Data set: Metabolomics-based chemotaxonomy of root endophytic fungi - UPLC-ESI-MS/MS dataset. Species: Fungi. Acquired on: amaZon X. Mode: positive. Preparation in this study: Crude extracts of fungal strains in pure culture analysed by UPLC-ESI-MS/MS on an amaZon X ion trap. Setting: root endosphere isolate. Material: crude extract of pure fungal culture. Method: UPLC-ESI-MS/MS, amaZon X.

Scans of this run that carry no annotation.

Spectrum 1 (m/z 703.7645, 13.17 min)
{407.1130; 15% / 423.0646; 11% / 435.1523; 10% / 447.0740; 24% / 463.1204; 22% / 475.1022; 8% / 503.1830; 12% / 557.2218; 20% / 558.2772; 9% / 573.3116; 18% / 575.2548; 100% / 576.2443; 29% / 615.3143; 48% / 616.3031; 10% / 617.3025; 10% / 657.4262; 9% / 685.3696; 22% / 686.4592; 11%}

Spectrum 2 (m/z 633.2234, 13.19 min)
{317.1022; 11% / 318.0664; 11% / 319.1228; 13% / 334.0920; 8% / 335.0834; 26% / 336.1158; 14% / 337.0829; 100% / 338.1143; 17% / 500.2460; 9% / 501.1735; 19% / 502.1672; 22% / 503.2559; 11% / 601.2323; 34% / 602.2158; 12% / 612.3968; 61% / 613.3752; 51% / 614.3533; 12% / 615.3654; 8%}

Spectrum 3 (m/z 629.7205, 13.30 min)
{317.0944; 11% / 335.1047; 6% / 429.0988; 5% / 499.2185; 6% / 500.2407; 16% / 501.2051; 43% / 502.2028; 10% / 541.2586; 9% / 611.3688; 100% / 612.3492; 35%}

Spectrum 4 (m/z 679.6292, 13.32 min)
{309.0766; 8% / 405.0393; 14% / 423.0836; 48% / 424.1060; 7% / 435.1044; 22% / 447.1029; 7% / 476.1946; 9% / 491.2262; 11% / 504.2673; 10% / 519.2952; 15% / 531.2365; 30% / 549.2390; 100% / 550.2269; 33% / 559.2747; 17% / 560.2656; 8% / 577.3026; 78% / 578.2805; 24% / 661.4125; 12%}

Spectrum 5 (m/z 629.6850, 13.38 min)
{317.0779; 18% / 335.1039; 7% / 429.0652; 5% / 489.2164; 6% / 499.2261; 11% / 500.2525; 19% / 501.2212; 87% / 502.1739; 25% / 529.2279; 5% / 541.2836; 8% / 611.3601; 100% / 612.3787; 47%}

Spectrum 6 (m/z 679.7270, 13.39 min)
{422.9888; 5% / 435.0652; 10% / 447.0718; 32% / 447.9924; 6% / 463.1180; 5% / 519.1778; 6% / 531.2540; 23% / 532.2279; 12% / 549.2479; 100% / 550.2387; 25% / 559.2960; 19% / 560.3088; 10% / 577.3010; 92% / 578.2729; 30% / 619.4807; 4% / 643.4025; 4% / 661.3932; 8%}

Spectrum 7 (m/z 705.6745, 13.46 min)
{335.0179; 5% / 351.0787; 12% / 391.0772; 6% / 407.0893; 8% / 421.1203; 5% / 433.0887; 8% / 463.1237; 12% / 517.2369; 5% / 519.2098; 10% / 519.3688; 5% / 533.2418; 20% / 563.2341; 5% / 575.2572; 7% / 587.3340; 6% / 617.3494; 100% / 618.3466; 30% / 687.4395; 34% / 688.4957; 11%}

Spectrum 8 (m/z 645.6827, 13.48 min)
{291.0254; 60% / 319.1026; 63% / 333.0063; 39% / 347.0689; 30% / 349.0764; 98% / 351.0433; 45% / 375.1062; 51% / 413.1156; 31% / 429.1175; 50% / 487.1256; 33% / 489.2173; 77% / 513.1866; 77% / 517.1643; 100% / 545.1603; 40% / 598.1512; 68% / 611.3541; 84% / 613.3780; 69% / 627.3996; 81%}

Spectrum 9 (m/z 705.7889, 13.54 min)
{391.1003; 12% / 423.0887; 17% / 435.1029; 25% / 463.1331; 84% / 464.1362; 16% / 503.1287; 13% / 519.2354; 26% / 557.2698; 27% / 558.2772; 16% / 575.2756; 93% / 576.2858; 40% / 577.2640; 100% / 578.3062; 26% / 617.3414; 81% / 618.3430; 35% / 687.4536; 56% / 688.4794; 12% / 703.4953; 17%}

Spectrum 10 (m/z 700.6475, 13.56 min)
{229.0463; 39% / 311.1736; 80% / 337.2187; 29% / 351.0947; 18% / 369.1116; 19% / 383.1089; 52% / 423.0793; 18% / 485.2487; 16% / 489.1653; 29% / 491.2381; 66% / 492.2054; 15% / 531.2693; 92% / 613.4022; 100% / 614.5642; 20% / 615.3771; 20% / 631.4125; 51% / 681.3561; 55% / 682.5684; 21%}

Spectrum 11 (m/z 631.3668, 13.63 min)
{221.0229; 6% / 317.0825; 33% / 319.1394; 14% / 333.0595; 16% / 334.0480; 8% / 335.1030; 11% / 337.1105; 6% / 389.0773; 7% / 489.1744; 8% / 501.2006; 54% / 502.2344; 24% / 503.1975; 14% / 529.2705; 7% / 541.2524; 14% / 611.4121; 28% / 612.4423; 9% / 613.3697; 100% / 614.3820; 25%}

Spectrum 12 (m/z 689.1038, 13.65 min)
{363.1104; 14% / 391.0963; 24% / 403.1168; 11% / 459.1269; 14% / 518.3009; 19% / 547.2772; 12% / 557.3398; 42% / 558.3522; 48% / 559.3350; 52% / 560.3090; 12% / 561.2998; 30% / 575.3107; 12% / 599.3695; 100% / 600.3574; 37% / 667.6305; 14% / 669.4515; 78% / 670.4321; 37% / 671.4149; 21%}
